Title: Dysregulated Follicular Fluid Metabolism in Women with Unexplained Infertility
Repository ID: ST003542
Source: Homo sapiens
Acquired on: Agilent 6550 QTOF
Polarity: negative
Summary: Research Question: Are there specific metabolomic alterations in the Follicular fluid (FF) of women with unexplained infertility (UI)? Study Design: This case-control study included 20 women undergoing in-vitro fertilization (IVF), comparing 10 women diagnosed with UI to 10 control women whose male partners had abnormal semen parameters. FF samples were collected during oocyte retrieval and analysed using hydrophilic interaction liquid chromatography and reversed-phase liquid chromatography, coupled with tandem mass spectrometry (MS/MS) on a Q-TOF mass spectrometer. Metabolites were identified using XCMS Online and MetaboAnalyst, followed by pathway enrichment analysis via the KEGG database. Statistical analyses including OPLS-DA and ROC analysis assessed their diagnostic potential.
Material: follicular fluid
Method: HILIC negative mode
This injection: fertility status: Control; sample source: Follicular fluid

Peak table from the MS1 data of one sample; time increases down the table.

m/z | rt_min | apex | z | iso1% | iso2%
367.006 | 12.83 | 8.2e2 | - | - | -
352.995 | 12.83 | 8.0e2 | - | - | -
256.983 | 12.84 | 8.4e2 | - | - | -
411.007 | 12.84 | 6.4e2 | - | - | -
176.011 | 12.84 | 6.0e2 | - | - | -
343.003 | 12.84 | 5.9e2 | - | - | -
122.024 | 12.84 | 4.1e2 | - | - | -
196.877 | 12.84 | 3.4e2 | - | - | -
286.998 | 12.86 | 8.7e2 | - | - | -
299.015 | 12.86 | 7.9e2 | - | - | -
176.995 | 12.86 | 7.5e2 | - | - | -
387.003 | 12.86 | 5.8e2 | - | - | -
271.228 | 12.86 | 5.2e2 | - | - | -
163.895 | 12.86 | 5.1e2 | - | - | -
101.023 | 12.86 | 5.0e2 | - | - | -
257.069 | 12.86 | 4.8e2 | - | - | -
619.290 | 12.86 | 3.5e2 | - | - | -
300.009 | 12.86 | 3.3e2 | - | - | -
112.040 | 12.86 | 3.1e2 | - | - | -
324.988 | 12.90 | 9.8e2 | - | - | -
334.996 | 12.90 | 9.8e2 | - | - | -
433.066 | 12.90 | 8.6e2 | - | - | -
222.764 | 12.90 | 8.2e2 | - | - | -
299.772 | 12.90 | 5.1e2 | - | - | -
146.019 | 12.90 | 5.0e2 | - | - | -
243.754 | 12.94 | 9.8e2 | - | - | -
239.760 | 12.94 | 9.6e2 | - | - | -
222.842 | 12.94 | 6.7e2 | - | - | -
373.903 | 12.94 | 4.3e2 | - | - | -
206.788 | 12.98 | 9.9e2 | - | - | -
204.791 | 12.98 | 7.3e2 | - | - | -
371.016 | 12.98 | 7.0e2 | - | - | -
419.001 | 12.98 | 5.6e2 | - | - | -
297.105 | 12.98 | 4.4e2 | - | - | -
403.005 | 12.98 | 3.9e2 | - | - | -
461.011 | 12.98 | 3.4e2 | - | - | -
235.098 | 12.99 | 9.4e2 | - | - | -
100.946 | 12.99 | 8.1e2 | - | - | -
210.986 | 12.99 | 6.4e2 | - | - | -
321.019 | 12.99 | 6.0e2 | - | - | -
318.000 | 12.99 | 4.9e2 | - | - | -
138.020 | 12.99 | 3.9e2 | - | - | -
245.752 | 12.99 | 2.8e2 | - | - | -
357.001 | 13.01 | 9.3e2 | - | - | -
265.009 | 13.01 | 8.0e2 | - | - | -
194.986 | 13.01 | 8.0e2 | - | - | -
224.762 | 13.01 | 7.0e2 | - | - | -
256.822 | 13.01 | 6.5e2 | - | - | -
253.825 | 13.01 | 5.2e2 | - | - | -
304.992 | 13.03 | 9.3e2 | - | - | -
301.768 | 13.03 | 7.7e2 | - | - | -
304.680 | 13.03 | 7.3e2 | - | - | -
222.760 | 13.03 | 6.7e2 | - | - | -
399.007 | 13.03 | 5.4e2 | - | - | -
208.785 | 13.03 | 5.1e2 | - | - | -
215.782 | 13.03 | 4.5e2 | - | - | -
366.999 | 13.04 | 8.7e2 | - | - | -
250.993 | 13.04 | 8.5e2 | - | - | -
128.010 | 13.04 | 7.4e2 | - | - | -
257.001 | 13.04 | 6.1e2 | - | - | -
308.676 | 13.04 | 3.3e2 | - | - | -
235.096 | 13.06 | 8.5e2 | - | - | -
139.002 | 13.06 | 6.2e2 | - | - | -
165.893 | 13.06 | 5.8e2 | - | - | -
176.037 | 13.06 | 5.5e2 | - | - | -
170.017 | 13.06 | 5.4e2 | - | - | -
183.030 | 13.06 | 3.9e2 | - | - | -
513.018 | 13.06 | 3.6e2 | - | - | -
332.999 | 13.08 | 9.9e2 | - | - | -
104.994 | 13.08 | 9.5e2 | - | - | -
236.992 | 13.08 | 8.9e2 | - | - | -
568.360 | 13.08 | 8.2e2 | - | - | -
302.682 | 13.08 | 6.4e2 | - | - | -
137.025 | 13.08 | 6.4e2 | - | - | -
306.678 | 13.08 | 6.0e2 | - | - | -
179.839 | 13.08 | 5.7e2 | - | - | -
635.054 | 13.08 | 4.3e2 | - | - | -
465.020 | 13.08 | 4.0e2 | - | - | -
185.003 | 13.12 | 7.1e2 | - | - | -
181.838 | 13.12 | 5.8e2 | - | - | -
383.000 | 13.16 | 7.4e2 | - | - | -
348.996 | 13.16 | 6.6e2 | - | - | -
379.006 | 13.16 | 5.9e2 | - | - | -
411.009 | 13.16 | 5.5e2 | - | - | -
393.019 | 13.16 | 4.2e2 | - | - | -
254.045 | 13.17 | 7.6e2 | - | - | -
435.081 | 13.17 | 7.6e2 | - | - | -
361.009 | 13.17 | 6.3e2 | - | - | -
395.005 | 13.17 | 5.6e2 | - | - | -
146.025 | 13.21 | 9.5e2 | - | - | -
154.991 | 13.21 | 9.3e2 | - | - | -
229.010 | 13.21 | 8.9e2 | - | - | -
115.039 | 13.21 | 8.9e2 | - | - | -
317.024 | 13.21 | 8.3e2 | - | - | -
101.024 | 13.21 | 8.2e2 | - | - | -
329.003 | 13.21 | 8.1e2 | - | - | -
309.000 | 13.21 | 8.0e2 | - | - | -
194.988 | 13.21 | 7.9e2 | - | - | -
293.176 | 13.21 | 7.9e2 | - | - | -
253.082 | 13.21 | 7.6e2 | - | - | -
300.008 | 13.21 | 7.5e2 | - | - | -
184.822 | 13.21 | 7.0e2 | - | - | -
127.004 | 13.21 | 6.9e2 | - | - | -
132.899 | 13.21 | 6.3e2 | - | - | -
449.013 | 13.21 | 6.2e2 | - | - | -
402.988 | 13.21 | 5.7e2 | - | - | -
317.091 | 13.21 | 5.5e2 | - | - | -
174.040 | 13.25 | 8.9e2 | - | - | -
167.020 | 13.25 | 8.8e2 | - | - | -
145.014 | 13.25 | 8.7e2 | - | - | -
365.002 | 13.25 | 8.3e2 | - | - | -
257.924 | 13.25 | 7.7e2 | - | - | -
260.916 | 13.25 | 7.4e2 | - | - | -
163.839 | 13.25 | 7.3e2 | - | - | -
153.054 | 13.25 | 6.1e2 | - | - | -
142.973 | 13.42 | 4.3e2 | - | - | -
199.037 | 13.44 | 4.7e2 | - | - | -
330.919 | 13.44 | 4.7e2 | - | - | -
332.995 | 13.47 | 4.0e2 | - | - | -
276.933 | 13.47 | 3.9e2 | - | - | -
369.174 | 13.49 | 6.1e2 | - | - | -
247.032 | 13.51 | 8.2e2 | - | - | -
248.976 | 13.52 | 6.4e2 | - | - | -
140.979 | 13.57 | 3.3e2 | - | - | -
132.900 | 13.59 | 4.0e2 | - | - | -
132.993 | 13.61 | 5.4e2 | - | - | -
175.043 | 13.62 | 5.6e2 | - | - | -
137.892 | 13.66 | 2.5e2 | - | - | -
182.987 | 13.67 | 3.6e2 | - | - | -
276.931 | 13.69 | 4.1e2 | - | - | -
158.848 | 13.71 | 4.7e2 | - | - | -
280.995 | 13.74 | 5.2e2 | - | - | -
353.049 | 13.76 | 4.2e2 | - | - | -
330.920 | 13.77 | 3.8e2 | - | - | -
166.832 | 13.77 | 3.2e2 | - | - | -
245.049 | 13.81 | 4.6e2 | - | - | -
174.827 | 13.81 | 3.9e2 | - | - | -
448.307 | 13.81 | 3.4e2 | - | - | -
162.019 | 13.86 | 4.9e2 | - | - | -
132.899 | 13.86 | 4.2e2 | - | - | -
116.995 | 13.87 | 4.6e2 | - | - | -
220.983 | 13.87 | 3.4e2 | - | - | -
232.985 | 13.87 | 3.2e2 | - | - | -
158.846 | 13.91 | 4.8e2 | - | - | -
300.991 | 13.91 | 4.0e2 | - | - | -
129.019 | 13.91 | 3.4e2 | - | - | -
312.904 | 13.94 | 6.8e2 | - | - | -
339.200 | 13.94 | 4.5e2 | - | - | -
146.024 | 13.94 | 2.9e2 | - | - | -
128.035 | 13.96 | 4.0e2 | - | - | -
149.097 | 13.99 | 8.2e2 | - | - | -
258.044 | 14.01 | 9.3e2 | - | - | -
176.944 | 14.01 | 7.6e2 | - | - | -
214.993 | 14.02 | 5.1e2 | - | - | -
166.834 | 14.02 | 3.5e2 | - | - | -
169.010 | 14.04 | 5.4e2 | - | - | -
259.923 | 14.04 | 5.0e2 | - | - | -
330.922 | 14.06 | 3.4e2 | - | - | -
202.998 | 14.06 | 3.1e2 | - | - | -
149.095 | 14.07 | 9.3e2 | - | - | -
353.050 | 14.09 | 4.3e2 | - | - | -
218.989 | 14.09 | 3.2e2 | - | - | -
356.978 | 14.11 | 7.2e2 | - | - | -
231.050 | 14.11 | 6.2e2 | - | - | -
245.047 | 14.14 | 5.5e2 | - | - | -
339.198 | 14.14 | 5.1e2 | - | - | -
175.947 | 14.17 | 6.8e2 | - | - | -
344.998 | 14.17 | 3.6e2 | - | - | -
292.891 | 14.19 | 5.4e2 | - | - | -
235.915 | 14.19 | 4.1e2 | - | - | -
175.042 | 14.21 | 9.1e2 | - | - | -
367.103 | 14.21 | 7.6e2 | - | - | -
118.030 | 14.21 | 4.7e2 | - | - | -
146.025 | 14.21 | 3.3e2 | - | - | -
140.976 | 14.21 | 2.6e2 | - | - | -
155.947 | 14.22 | 4.1e2 | - | - | -
219.842 | 14.22 | 2.9e2 | - | - | -
197.957 | 14.24 | 8.9e2 | - | - | -
264.989 | 14.24 | 4.4e2 | - | - | -
171.007 | 14.24 | 4.4e2 | - | - | -
137.893 | 14.26 | 2.7e2 | - | - | -
125.995 | 14.27 | 5.3e2 | - | - | -
176.010 | 14.27 | 4.3e2 | - | - | -
169.014 | 14.29 | 7.5e2 | - | - | -
248.975 | 14.29 | 6.1e2 | - | - | -
314.905 | 14.29 | 5.0e2 | - | - | -
163.002 | 14.29 | 3.5e2 | - | - | -
249.039 | 14.31 | 5.3e2 | - | - | -
336.898 | 14.31 | 5.1e2 | - | - | -
194.905 | 14.32 | 5.4e2 | - | - | -
168.992 | 14.32 | 4.0e2 | - | - | -
280.996 | 14.34 | 4.7e2 | - | - | -
199.800 | 14.36 | 7.7e2 | - | - | -
137.025 | 14.36 | 4.8e2 | - | - | -
127.040 | 14.36 | 4.2e2 | - | - | -
171.019 | 14.36 | 3.4e2 | - | - | -
199.805 | 14.39 | 7.6e2 | - | - | -
280.991 | 14.39 | 4.2e2 | - | - | -
182.990 | 14.39 | 3.2e2 | - | - | -
145.014 | 14.39 | 2.9e2 | - | - | -
136.865 | 14.41 | 7.7e2 | - | - | -
283.001 | 14.41 | 4.7e2 | - | - | -
249.036 | 14.42 | 5.9e2 | - | - | -
330.919 | 14.42 | 5.1e2 | - | - | -
158.846 | 14.44 | 6.1e2 | - | - | -
235.919 | 14.44 | 5.9e2 | - | - | -
259.920 | 14.47 | 7.2e2 | - | - | -
292.892 | 14.47 | 6.0e2 | - | - | -
219.845 | 14.47 | 3.0e2 | - | - | -
260.918 | 14.49 | 7.6e2 | - | - | -
175.040 | 14.49 | 7.1e2 | - | - | -
417.074 | 14.49 | 3.2e2 | - | - | -
230.053 | 14.51 | 5.6e2 | - | - | -
218.988 | 14.51 | 3.4e2 | - | - | -
300.993 | 14.52 | 4.8e2 | - | - | -
200.999 | 14.52 | 4.8e2 | - | - | -
118.029 | 14.52 | 4.1e2 | - | - | -
174.828 | 14.52 | 3.8e2 | - | - | -
134.060 | 14.54 | 6.8e2 | - | - | -
214.914 | 14.54 | 5.2e2 | - | - | -
330.916 | 14.54 | 3.8e2 | - | - | -
338.893 | 14.56 | 4.3e2 | - | - | -
100.925 | 14.57 | 3.7e2 | - | - | -
314.903 | 14.59 | 5.9e2 | - | - | -
220.984 | 14.61 | 3.7e2 | - | - | -
169.011 | 14.62 | 5.3e2 | - | - | -
128.035 | 14.62 | 5.1e2 | - | - | -
137.891 | 14.62 | 3.4e2 | - | - | -
318.888 | 14.64 | 3.5e2 | - | - | -
325.014 | 14.64 | 2.8e2 | - | - | -
194.045 | 14.66 | 8.2e2 | - | - | -
259.919 | 14.66 | 5.7e2 | - | - | -
448.305 | 14.66 | 4.3e2 | - | - | -
186.974 | 14.66 | 4.3e2 | - | - | -
194.043 | 14.67 | 5.1e2 | - | - | -
173.957 | 14.67 | 3.2e2 | - | - | -
112.009 | 14.69 | 6.4e2 | - | - | -
260.991 | 14.69 | 4.7e2 | - | - | -
268.901 | 14.71 | 3.9e2 | - | - | -
176.012 | 14.72 | 6.4e2 | - | - | -
127.005 | 14.74 | 4.2e2 | - | - | -
264.992 | 14.74 | 3.9e2 | - | - | -
179.054 | 14.76 | 6.6e2 | - | - | -
356.980 | 14.76 | 4.8e2 | - | - | -
162.019 | 14.77 | 7.1e2 | - | - | -
170.988 | 14.77 | 6.4e2 | - | - | -
252.924 | 14.79 | 4.9e2 | - | - | -
380.906 | 14.79 | 4.2e2 | - | - | -
330.920 | 14.81 | 5.5e2 | - | - | -
270.898 | 14.81 | 4.7e2 | - | - | -
216.910 | 14.81 | 3.7e2 | - | - | -
128.010 | 14.81 | 3.7e2 | - | - | -
169.014 | 14.84 | 8.0e2 | - | - | -
125.997 | 14.86 | 3.3e2 | - | - | -
186.970 | 14.87 | 4.2e2 | - | - | -
140.976 | 14.87 | 4.1e2 | - | - | -
214.913 | 14.89 | 7.0e2 | - | - | -
196.980 | 14.89 | 3.4e2 | - | - | -
268.987 | 14.91 | 5.1e2 | - | - | -
312.173 | 14.91 | 4.8e2 | - | - | -
127.003 | 14.91 | 4.6e2 | - | - | -
129.020 | 14.91 | 4.0e2 | - | - | -
248.973 | 14.92 | 9.4e2 | - | - | -
186.975 | 14.92 | 4.9e2 | - | - | -
134.062 | 14.94 | 6.0e2 | - | - | -
128.036 | 14.96 | 6.3e2 | - | - | -
200.997 | 14.96 | 4.0e2 | - | - | -
188.987 | 14.96 | 3.5e2 | - | - | -
417.073 | 14.97 | 4.2e2 | - | - | -
128.891 | 14.97 | 3.3e2 | - | - | -
179.055 | 14.99 | 7.0e2 | - | - | -
302.928 | 14.99 | 4.6e2 | - | - | -
130.888 | 14.99 | 4.4e2 | - | - | -
133.015 | 15.05 | 4.8e2 | - | - | -
130.889 | 15.05 | 3.3e2 | - | - | -
344.998 | 15.06 | 6.6e2 | - | - | -
297.000 | 15.06 | 4.2e2 | - | - | -
352.058 | 15.06 | 3.7e2 | - | - | -
232.983 | 15.06 | 3.6e2 | - | - | -
125.024 | 15.08 | 6.0e2 | - | - | -
233.921 | 15.10 | 8.5e2 | - | - | -
339.201 | 15.10 | 4.3e2 | - | - | -
240.993 | 15.10 | 2.7e2 | - | - | -
125.995 | 15.11 | 4.4e2 | - | - | -
132.994 | 15.11 | 4.2e2 | - | - | -
313.908 | 15.13 | 6.4e2 | - | - | -
396.866 | 15.13 | 4.1e2 | - | - | -
127.040 | 15.15 | 4.6e2 | - | - | -
121.030 | 15.15 | 3.7e2 | - | - | -
268.988 | 15.16 | 5.5e2 | - | - | -
219.845 | 15.18 | 5.7e2 | - | - | -
177.018 | 15.18 | 4.8e2 | - | - | -
142.974 | 15.18 | 4.8e2 | - | - | -
252.996 | 15.18 | 2.7e2 | - | - | -
168.992 | 15.20 | 6.2e2 | - | - | -
248.045 | 15.20 | 5.1e2 | - | - | -
199.951 | 15.20 | 3.9e2 | - | - | -
266.988 | 15.20 | 3.0e2 | - | - | -
417.069 | 15.21 | 6.3e2 | - | - | -
162.017 | 15.21 | 5.5e2 | - | - | -
196.985 | 15.21 | 5.4e2 | - | - | -
158.937 | 15.21 | 3.9e2 | - | - | -
297.154 | 15.25 | 8.4e2 | - | - | -
137.025 | 15.25 | 4.4e2 | - | - | -
221.843 | 15.25 | 4.1e2 | - | - | -
280.996 | 15.27 | 5.4e2 | - | - | -
209.933 | 15.27 | 4.4e2 | - | - | -
100.925 | 15.27 | 3.7e2 | - | - | -
132.923 | 15.27 | 3.6e2 | - | - | -
176.009 | 15.28 | 6.3e2 | - | - | -
127.003 | 15.28 | 5.2e2 | - | - | -
128.010 | 15.28 | 5.1e2 | - | - | -
310.901 | 15.28 | 4.9e2 | - | - | -
146.025 | 15.28 | 3.7e2 | - | - | -
128.892 | 15.28 | 3.6e2 | - | - | -
188.969 | 15.32 | 5.6e2 | - | - | -
380.906 | 15.32 | 5.1e2 | - | - | -
136.864 | 15.33 | 8.7e2 | - | - | -
133.014 | 15.33 | 7.5e2 | - | - | -
236.979 | 15.35 | 7.9e2 | - | - | -
344.996 | 15.35 | 6.6e2 | - | - | -
232.986 | 15.35 | 6.4e2 | - | - | -
250.997 | 15.35 | 5.5e2 | - | - | -
140.976 | 15.35 | 5.1e2 | - | - | -
101.023 | 15.35 | 4.8e2 | - | - | -
129.017 | 15.35 | 3.6e2 | - | - | -
311.912 | 15.37 | 4.7e2 | - | - | -
188.965 | 15.37 | 4.1e2 | - | - | -
137.891 | 15.37 | 4.0e2 | - | - | -
276.879 | 15.37 | 3.6e2 | - | - | -
132.993 | 15.38 | 4.9e2 | - | - | -
194.046 | 15.38 | 3.9e2 | - | - | -
352.055 | 15.40 | 6.0e2 | - | - | -
244.985 | 15.40 | 4.7e2 | - | - | -
166.017 | 15.44 | 8.3e2 | - | - | -
326.187 | 15.44 | 5.3e2 | - | - | -
283.001 | 15.44 | 4.9e2 | - | - | -
290.906 | 15.44 | 4.3e2 | - | - | -
196.986 | 15.45 | 6.9e2 | - | - | -
137.891 | 15.45 | 4.6e2 | - | - | -
109.030 | 15.45 | 4.4e2 | - | - | -
200.948 | 15.47 | 7.0e2 | - | - | -
356.988 | 15.47 | 5.8e2 | - | - | -
401.004 | 15.47 | 5.4e2 | - | - | -
335.902 | 15.47 | 4.5e2 | - | - | -
145.014 | 15.50 | 5.8e2 | - | - | -
278.927 | 15.50 | 5.3e2 | - | - | -
433.017 | 15.50 | 4.9e2 | - | - | -
318.891 | 15.50 | 4.6e2 | - | - | -
380.907 | 15.50 | 4.2e2 | - | - | -
180.990 | 15.50 | 4.1e2 | - | - | -
216.992 | 15.50 | 3.7e2 | - | - | -
327.009 | 15.50 | 2.8e2 | - | - | -
248.940 | 15.52 | 6.8e2 | - | - | -
313.907 | 15.52 | 6.6e2 | - | - | -
311.907 | 15.52 | 4.7e2 | - | - | -
250.994 | 15.54 | 6.7e2 | - | - | -
177.022 | 15.54 | 6.4e2 | - | - | -
140.974 | 15.54 | 4.6e2 | - | - | -
100.926 | 15.54 | 4.3e2 | - | - | -
398.861 | 15.54 | 3.6e2 | - | - | -
163.839 | 15.54 | 3.5e2 | - | - | -
274.052 | 15.54 | 3.4e2 | - | - | -
169.015 | 15.55 | 8.7e2 | - | - | -
115.040 | 15.55 | 4.6e2 | - | - | -
272.892 | 15.55 | 4.3e2 | - | - | -
190.017 | 15.55 | 2.9e2 | - | - | -
168.964 | 15.57 | 5.8e2 | - | - | -
206.989 | 15.57 | 4.4e2 | - | - | -
312.993 | 15.59 | 3.5e2 | - | - | -
216.910 | 15.60 | 8.0e2 | - | - | -
151.014 | 15.60 | 7.9e2 | - | - | -
345.089 | 15.60 | 5.5e2 | - | - | -
132.996 | 15.60 | 5.1e2 | - | - | -
252.990 | 15.60 | 4.9e2 | - | - | -
224.998 | 15.60 | 3.8e2 | - | - | -
318.887 | 15.64 | 5.7e2 | - | - | -
264.991 | 15.64 | 5.1e2 | - | - | -
140.993 | 15.64 | 2.6e2 | - | - | -
356.975 | 15.68 | 7.1e2 | - | - | -
147.009 | 15.68 | 5.7e2 | - | - | -
204.993 | 15.68 | 3.9e2 | - | - | -
199.953 | 15.69 | 8.0e2 | - | - | -
356.993 | 15.69 | 7.4e2 | - | - | -
125.996 | 15.69 | 5.0e2 | - | - | -
310.904 | 15.71 | 7.6e2 | - | - | -
158.940 | 15.71 | 4.9e2 | - | - | -
123.044 | 15.71 | 4.6e2 | - | - | -
345.083 | 15.73 | 4.5e2 | - | - | -
274.049 | 15.74 | 4.2e2 | - | - | -
123.009 | 15.76 | 4.6e2 | - | - | -
358.983 | 15.76 | 4.4e2 | - | - | -
326.028 | 15.76 | 3.8e2 | - | - | -
152.002 | 15.76 | 3.7e2 | - | - | -
304.996 | 15.76 | 3.0e2 | - | - | -
352.057 | 15.78 | 9.0e2 | - | - | -
238.912 | 15.78 | 5.8e2 | - | - | -
326.184 | 15.78 | 5.0e2 | - | - | -
380.907 | 15.78 | 4.7e2 | - | - | -
280.986 | 15.78 | 4.7e2 | - | - | -
